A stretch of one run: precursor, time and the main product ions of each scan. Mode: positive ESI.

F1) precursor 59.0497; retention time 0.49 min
| m/z | rel. int. |
|---|---|
| 59.0492 | 100 |
| 40.4940 | 29 |
| 49.0027 | 12 |
| 43.0529 | 8 |
| 41.0377 | 4 |
| 43.0149 | 1 |
| 49.0665 | 1 |
| 41.0164 | 1 |
| 56.9613 | 1 |

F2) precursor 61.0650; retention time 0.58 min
| m/z | rel. int. |
|---|---|
| 43.0539 | 100 |
| 40.4948 | 51 |
| 40.9874 | 31 |
| 48.9983 | 13 |
| 43.0173 | 12 |
| 41.0680 | 11 |
| 43.0869 | 11 |
| 54.9803 | 10 |
| 41.0427 | 8 |
| 41.0133 | 8 |
| 43.2931 | 7 |
| 55.0017 | 4 |
| 43.2539 | 4 |
| 57.7209 | 4 |

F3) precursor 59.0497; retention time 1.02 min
| m/z | rel. int. |
|---|---|
| 59.0492 | 100 |
| 40.4936 | 13 |
| 41.0395 | 9 |
| 43.0173 | 9 |
| 42.0362 | 9 |
| 42.0700 | 1 |
| 41.0625 | 1 |
| 42.0090 | 1 |
| 42.1345 | 1 |
| 43.0561 | 1 |

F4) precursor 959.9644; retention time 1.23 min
| m/z | rel. int. |
|---|---|
| 40.9631 | 100 |
| 79.0055 | 22 |
| 551.3777 | 14 |
| 896.7658 | 13 |
| 866.9973 | 12 |
| 333.8437 | 11 |
| 255.8016 | 10 |
| 41.0295 | 7 |
| 663.3265 | 7 |
| 533.5734 | 7 |
| 765.3669 | 6 |
| 518.5638 | 6 |
| 694.3162 | 6 |
| 284.6958 | 6 |

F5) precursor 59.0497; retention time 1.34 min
| m/z | rel. int. |
|---|---|
| 59.0495 | 100 |
| 41.0377 | 21 |
| 40.4975 | 12 |
| 43.0547 | 6 |
| 43.0166 | 3 |
| 56.9650 | 2 |
| 40.9936 | 2 |

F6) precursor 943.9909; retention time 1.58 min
| m/z | rel. int. |
|---|---|
| 943.9902 | 100 |
| 807.6901 | 26 |
| 117.0812 | 17 |
| 269.2289 | 12 |
| 880.8671 | 12 |
| 754.6919 | 11 |
| 293.0089 | 10 |
| 132.8434 | 9 |
| 937.3964 | 7 |
| 346.7735 | 7 |
| 809.4913 | 7 |
| 137.0693 | 7 |
| 757.2905 | 7 |
| 295.2673 | 7 |

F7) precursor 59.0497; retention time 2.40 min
| m/z | rel. int. |
|---|---|
| 59.0499 | 100 |
| 40.4947 | 18 |
| 41.0375 | 8 |
| 43.0526 | 2 |
| 44.0578 | 1 |
| 44.0322 | 1 |
| 43.0176 | 1 |

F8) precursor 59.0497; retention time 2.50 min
| m/z | rel. int. |
|---|---|
| 59.0505 | 100 |
| 40.4959 | 21 |
| 43.0199 | 8 |
| 40.9924 | 6 |
| 44.0295 | 2 |
| 41.0344 | 2 |
| 40.5440 | 1 |
| 40.3971 | 1 |
| 41.4889 | 1 |
| 43.0551 | 1 |
| 45.0284 | 1 |
| 44.0533 | 1 |

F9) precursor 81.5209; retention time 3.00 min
| m/z | rel. int. |
|---|---|
| 42.0345 | 100 |
| 40.9709 | 6 |
| 43.0535 | 5 |
| 53.0195 | 3 |
| 43.0310 | 3 |
| 61.0061 | 3 |
| 40.9995 | 2 |
| 66.0183 | 2 |
| 62.0299 | 1 |
| 41.0368 | 1 |

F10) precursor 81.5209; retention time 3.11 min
| m/z | rel. int. |
|---|---|
| 42.0346 | 100 |
| 43.0492 | 5 |
| 40.9716 | 4 |
| 61.0073 | 3 |
| 41.0115 | 2 |
| 41.0391 | 2 |
| 66.0200 | 1 |
| 53.0202 | 1 |
| 48.0107 | 1 |

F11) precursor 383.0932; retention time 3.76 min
| m/z | rel. int. |
|---|---|
| 205.0672 | 100 |
| 40.9613 | 88 |
| 211.0373 | 21 |
| 203.0440 | 19 |
| 167.0342 | 16 |
| 186.0766 | 13 |
| 265.0728 | 9 |
| 97.0255 | 8 |
| 205.1614 | 7 |
| 138.0456 | 7 |
| 205.2541 | 6 |
| 211.1066 | 6 |
| 251.8382 | 4 |
| 307.0136 | 4 |

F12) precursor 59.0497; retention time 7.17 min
| m/z | rel. int. |
|---|---|
| 59.0478 | 100 |
| 43.0547 | 16 |
| 41.4993 | 8 |
| 41.0378 | 7 |
| 43.0981 | 2 |
| 45.8555 | 1 |
| 40.4954 | 1 |
| 45.8667 | 1 |

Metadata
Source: Fraxinus excelsior
MS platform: 6520 Q-TOF LC/MS (Agilent)
This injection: extract: 80% methanol; genotype: tree genotype I; material: leaf; health: high susceptibility to ash dieback
Title: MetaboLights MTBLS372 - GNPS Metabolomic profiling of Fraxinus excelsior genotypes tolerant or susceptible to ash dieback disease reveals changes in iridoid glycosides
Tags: Fraxinus excelsior
